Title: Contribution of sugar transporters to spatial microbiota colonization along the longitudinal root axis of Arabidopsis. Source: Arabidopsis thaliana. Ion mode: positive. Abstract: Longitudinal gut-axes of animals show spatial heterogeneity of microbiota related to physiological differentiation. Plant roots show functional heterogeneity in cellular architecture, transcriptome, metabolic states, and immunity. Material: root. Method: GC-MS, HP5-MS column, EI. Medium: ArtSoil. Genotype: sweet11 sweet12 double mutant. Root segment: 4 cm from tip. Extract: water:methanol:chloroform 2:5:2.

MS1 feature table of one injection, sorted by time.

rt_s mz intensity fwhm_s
1012 337.2 7.3e3 1
1012 262.2 4.2e3 2
1012 155.0 3.1e3 2
1012 121.0 2.8e3 2
1012 111.0 2.1e3 2
1012 136.0 2.0e3 2
1012 116.0 1.3e3 3
1012 124.0 1.3e3 3
1013 98.0 2.0e3 6
1013 117.0 9.1e3 6
1013 339.3 8.2e3 2
1013 84.0 2.1e3 8
1013 222.2 1.9e3 2
1013 199.1 1.9e3 3
1013 264.2 1.5e3 2
1013 180.1 1.4e3 2
1014 160.0 1.5e3 2
1014 314.2 8.3e3 2
1014 337.2 2.8e3 2
1014 262.2 1.6e3 1
1015 93.1 4.8e3 2
1015 80.0 4.4e3 2
1015 108.1 4.1e3 2
1015 135.1 3.3e3 2
1015 163.1 2.0e3 2
1015 95.1 6.4e3 2
1015 91.1 3.9e3 2
1015 107.0 3.3e3 2
1015 121.1 3.2e3 2
1015 94.1 3.1e3 2
1015 335.2 2.9e3 2
1015 122.0 2.3e3 2
1015 136.1 2.2e3 2
1015 173.1 1.8e3 2
1015 101.0 1.8e3 3
1015 299.0 1.7e3 2
1016 357.1 1.5e3 2
1016 129.0 7.3e3 6
1016 132.0 2.9e3 5
1016 185.0 1.6e3 2
1016 339.2 7.5e3 2
1016 264.2 1.5e3 2
1017 337.2 2.2e3 2
1018 217.1 6.2e3 2
1018 262.1 2.6e3 2
1018 202.0 2.2e3 2
1018 221.0 1.9e3 2
1018 89.0 1.3e3 6
1018 364.2 2.5e3 2
1018 394.1 2.1e3 2
1018 189.0 1.9e3 3
1018 305.1 1.8e3 2
1018 336.1 1.4e3 2
1018 219.0 1.4e3 2
1018 393.1 1.9e3 2
1019 372.2 3.8e3 2
1019 171.0 2.6e3 2
1019 373.1 1.7e3 2
1023 101.0 5.2e3 2
1023 86.0 3.6e3 2
1023 126.0 3.6e3 2
1023 106.0 1.6e3 3
1023 177.0 1.4e3 2
1023 215.1 1.0e4 2
1023 105.0 1.0e4 2
1023 89.1 9.7e3 2
1023 188.1 9.1e3 2
1023 99.1 9.1e3 2
1023 70.1 8.2e3 2
1023 112.1 8.2e3 2
1023 199.1 7.4e3 2
1023 135.1 7.4e3 2
1023 173.1 6.9e3 2
1023 229.1 6.8e3 2
1023 93.1 6.6e3 2
1023 121.1 6.2e3 2
1023 311.2 5.9e3 2
1023 213.1 5.7e3 2
1023 355.3 5.4e3 2
1023 283.2 5.3e3 2
1023 125.1 5.2e3 2
1023 174.1 5.1e3 2
1023 223.2 4.9e3 2
1023 68.1 4.8e3 1
1023 107.1 4.7e3 2
1023 269.2 4.4e3 2
1023 82.1 4.4e3 2
1023 123.1 4.4e3 2
1023 115.0 4.3e3 2
1023 113.1 3.9e3 2
1023 339.2 3.8e3 2
1023 87.0 3.6e3 2
1023 91.0 3.5e3 2
1023 139.1 2.8e3 2
1023 168.1 2.7e3 2
1023 140.1 2.4e3 2
1023 167.1 2.4e3 2
1023 189.0 2.3e3 6
1023 286.1 2.2e3 2
1023 88.0 2.0e3 2
1023 325.2 1.9e3 2
1023 90.0 1.8e3 2
1023 266.1 1.8e3 1
1023 124.0 1.7e3 2
1023 237.1 1.5e3 2
1023 94.1 1.5e3 2
1023 151.0 1.4e3 2
1023 175.0 1.3e3 2
1023 327.2 8.8e3 2
1023 157.0 5.8e3 2
1023 154.1 5.7e3 2
1023 96.1 5.5e3 2
1023 285.2 5.2e3 2
1023 210.2 3.4e3 2
1023 110.1 3.1e3 2
1023 216.1 2.8e3 2
1023 153.1 2.5e3 2
1023 256.1 2.1e3 1
1023 163.0 2.0e3 2
1023 224.2 1.9e3 2
1023 196.0 1.6e3 1
1024 291.1 4.4e3 2
1025 292.1 2.0e3 2
1025 332.1 1.3e3 3
1025 306.1 2.0e3 2
1025 231.0 1.7e3 4
1025 239.0 4.4e3 2
1025 305.1 3.8e3 2
1025 190.0 1.9e3 3
1025 395.1 1.5e3 2
1025 381.0 1.3e3 2
1026 255.1 7.5e3 2
1026 217.1 7.5e3 5
1026 422.1 7.5e3 2
1026 398.1 7.4e3 2
1026 204.0 6.0e3 3
1026 369.1 5.7e3 2
1026 230.1 5.4e3 3
1026 318.1 5.2e3 2
1026 345.1 4.1e3 2
1026 407.1 3.5e3 2
1026 394.1 3.3e3 2
1026 225.0 3.2e3 3
1026 370.1 3.1e3 2
1026 373.1 3.0e3 2
1026 169.0 2.6e3 3
1026 245.1 2.6e3 3
1026 497.1 2.3e3 3
1026 142.1 2.2e3 4
1026 319.1 1.9e3 3
1026 383.1 1.8e3 2
1026 371.0 1.7e3 2
1026 280.0 1.5e3 2
1026 267.0 1.4e3 3
1026 587.3 5.9e3 2
1026 270.1 5.6e3 2
1026 181.0 3.6e3 2
1026 387.1 2.9e3 2
1026 433.2 2.9e3 2
1026 497.2 2.5e3 3
1026 331.1 2.1e3 4
1026 432.1 2.1e3 2
1026 389.0 2.0e3 2
1026 205.0 2.0e3 5
1026 367.0 1.5e3 2
1026 308.0 1.9e3 2
1026 146.0 1.5e3 4
1027 197.0 1.7e3 4
1027 226.0 1.3e3 3
1027 244.1 5.7e3 3
1027 155.0 5.2e3 2
1027 259.1 4.8e3 2
1027 210.1 4.5e3 2
1027 195.0 2.3e3 3
1027 219.1 2.0e3 6
1027 182.0 1.9e3 2
1027 298.1 1.6e3 2
1027 140.0 1.6e3 2
1027 168.0 1.4e3 2
1027 170.0 1.4e3 3
1027 100.0 7.2e3 2
1027 115.1 5.9e3 2
1027 218.1 5.1e3 4
1027 297.1 4.5e3 2
1027 274.1 4.4e3 2
1027 157.0 4.4e3 2
1027 216.1 4.3e3 2
1027 516.3 4.3e3 1
1027 324.1 4.1e3 2
1027 154.0 3.9e3 2
1027 488.3 3.3e3 1
1027 188.0 3.1e3 2
1027 346.1 2.7e3 2
1027 253.0 2.7e3 5
1027 114.0 2.6e3 2
1027 139.0 2.6e3 2
1027 102.0 2.4e3 2
1027 531.2 2.3e3 1
1027 158.0 2.2e3 2
1027 141.0 2.1e3 3
1027 232.1 2.1e3 2
1027 252.0 1.8e3 2
1027 111.9 1.5e3 2
1027 426.2 3.7e3 1
1027 179.0 2.7e3 1
1027 258.0 2.2e3 2
1027 347.1 1.7e3 2
1028 172.0 1.7e3 2
1028 144.0 1.4e3 2
1028 174.0 1.3e3 2
1030 71.1 2.8e3 2
1032 334.1 7.8e3 2
1032 172.0 4.5e3 2
1032 335.1 4.0e3 2
1032 189.0 2.6e3 2
1032 364.1 2.3e3 2
1032 365.1 1.8e3 2
1032 173.0 1.6e3 2
1032 171.0 1.3e3 3
1032 306.0 1.3e3 2
1032 103.0 1.1e4 2
1032 394.2 4.0e3 2
1032 235.0 2.3e3 2
1032 305.0 2.2e3 2
1032 395.1 1.9e3 2
1032 393.1 2.1e3 2
1036 253.0 3.9e3 2
1037 222.0 1.4e3 2
1037 146.1 1.3e3 6
1037 355.1 5.6e3 2
1037 429.1 4.9e3 2
1037 221.1 4.9e3 3
1037 430.0 2.5e3 2
1037 431.1 2.0e3 2
1037 282.0 1.7e3 5
1037 295.0 1.4e3 3
1038 341.0 1.9e3 2
1038 144.0 1.5e3 2
1039 174.0 1.3e3 3
1039 123.0 1.3e3 2
1040 284.2 5.0e3 2
1040 70.0 2.4e3 2
1040 152.1 2.0e3 2
1042 361.1 2.7e3 2
1042 331.0 1.5e3 2
1043 368.1 1.9e3 1
1043 117.1 6.6e3 2
1043 116.0 2.8e3 2
1043 118.0 1.3e3 2
1044 161.0 1.9e3 2
1044 101.0 1.6e3 3
1045 85.1 3.0e3 2
1045 99.0 1.4e3 3
1045 71.1 3.6e3 2
1045 113.0 1.5e3 2
1045 83.0 1.3e3 4
1054 66.9 1.3e3 19
1054 85.0 1.7e3 2
1054 98.0 3.0e3 2
1057 319.1 2.8e3 3
1057 205.0 2.4e3 3
1057 291.0 1.9e3 3
1057 156.0 1.3e3 3
1057 342.1 2.3e3 2
1058 290.1 5.7e3 3
1059 131.1 7.8e3 2
1060 71.0 1.2e3 5
1061 221.1 5.9e3 2
1061 295.1 2.6e3 2
1062 369.1 1.6e3 2
1063 245.0 1.3e3 2
1063 205.0 1.8e3 4
1068 204.0 4.8e3 2
1068 205.0 1.5e3 4
1069 217.1 9.0e3 3
1069 116.0 1.6e3 2
1069 157.0 2.3e3 2
1069 301.0 1.6e3 2
1070 129.0 3.4e3 3
1070 459.1 1.5e3 2
1070 210.9 1.3e3 3
1070 357.1 3.2e3 2
1070 219.0 1.7e3 4
1070 299.0 9.4e3 3
1070 160.0 2.5e3 2
1070 358.1 1.3e3 2
1070 387.1 7.3e3 2
1070 247.1 3.0e3 2
1070 314.0 1.3e3 3
1070 331.0 1.4e3 3
1075 160.0 6.6e3 2
1075 129.0 5.9e3 2
1075 116.0 2.1e3 2
1075 210.9 2.0e3 2
1075 105.0 1.5e3 3
1075 189.0 1.5e3 3
1075 217.1 9.8e3 2
1075 247.1 8.0e3 2
1075 315.1 7.5e3 2
1075 357.1 7.2e3 2
1075 204.1 3.6e3 2
1075 157.0 3.4e3 2
1075 161.1 3.1e3 2
1075 471.2 2.6e3 2
1075 101.0 2.5e3 2
1075 203.0 1.7e3 2
1075 243.0 1.5e3 1
1075 191.0 4.9e3 3
1075 314.1 3.0e3 2
1075 331.1 2.6e3 2
1075 89.0 1.7e3 3
1075 186.0 1.7e3 2
1075 231.0 1.6e3 2
1075 230.0 1.4e3 2
1075 130.0 2.0e3 3
1075 205.0 1.7e3 3
1081 285.2 2.0e3 2
1081 60.9 1.3e3 5
1081 245.0 2.7e3 2
1081 489.1 1.4e3 1
1081 417.2 3.2e3 2
1081 205.0 2.8e3 3
1081 430.1 1.4e3 3
1081 369.1 1.3e3 3
1083 357.1 2.0e3 2
1083 389.1 1.3e3 2
1083 299.0 4.9e3 2
1083 387.1 4.2e3 2
1083 315.0 2.2e3 3
1083 247.0 1.6e3 2
1085 99.0 1.6e3 2
1085 113.0 1.4e3 2
1085 71.1 3.4e3 2
1085 85.0 2.8e3 2
1085 155.0 1.3e3 2
1086 83.0 1.4e3 3
1087 112.0 1.6e3 2
1087 129.0 4.2e3 2
1087 70.0 1.4e3 4
1090 204.1 5.3e3 2
1090 305.1 1.9e3 2
1090 219.1 1.9e3 2
1090 375.1 1.3e3 2
1091 217.1 7.1e3 3
1091 292.1 2.1e3 2
1092 239.1 3.9e3 2
1094 281.0 9.9e3 3
1094 355.1 8.6e3 2
1094 431.1 2.4e3 3
1094 415.0 1.3e3 3
1094 400.9 1.3e3 2
1094 429.1 7.0e3 2
1094 503.1 3.4e3 2
1094 282.0 3.3e3 3
1094 357.0 2.1e3 3
1094 266.9 1.9e3 7
1094 433.2 1.7e3 2
1094 87.0 1.2e3 5
1094 356.1 3.6e3 2
1094 341.0 3.1e3 3
1094 295.0 2.7e3 4
1094 283.0 1.8e3 4
1094 306.1 1.3e3 2
1095 217.1 9.1e3 3
1095 191.0 8.7e3 3
1095 103.0 4.5e3 3
1095 205.0 4.1e3 3
1095 262.1 2.1e3 2
1095 331.1 4.8e3 2
1095 307.1 3.7e3 2
1095 319.1 3.3e3 2
1095 218.0 2.6e3 3
1095 305.1 2.4e3 2
1095 259.1 2.3e3 2
1095 332.1 1.8e3 2
1095 189.0 1.4e3 3
1095 84.0 1.3e3 4
1095 204.0 3.5e3 3
1095 421.2 2.0e3 2
1095 97.0 1.6e3 4
1095 206.1 1.5e3 3
1102 117.0 4.1e3 2
1102 145.0 2.2e3 2
1102 369.3 3.0e3 2
1102 132.0 2.4e3 2
1102 218.0 2.2e3 3
1109 182.0 1.5e3 2
1110 71.0 1.4e3 4
1110 66.9 1.3e3 8
1111 331.0 1.5e3 3
1111 197.0 2.2e3 2
1113 217.1 8.1e3 3
1113 387.2 6.1e3 2
1113 389.1 3.0e3 2
1113 305.1 1.9e3 2
1113 433.1 1.5e3 2
1113 246.0 1.3e3 2
1113 332.1 1.3e3 2
1113 182.0 1.3e3 2
1113 243.0 1.3e3 6
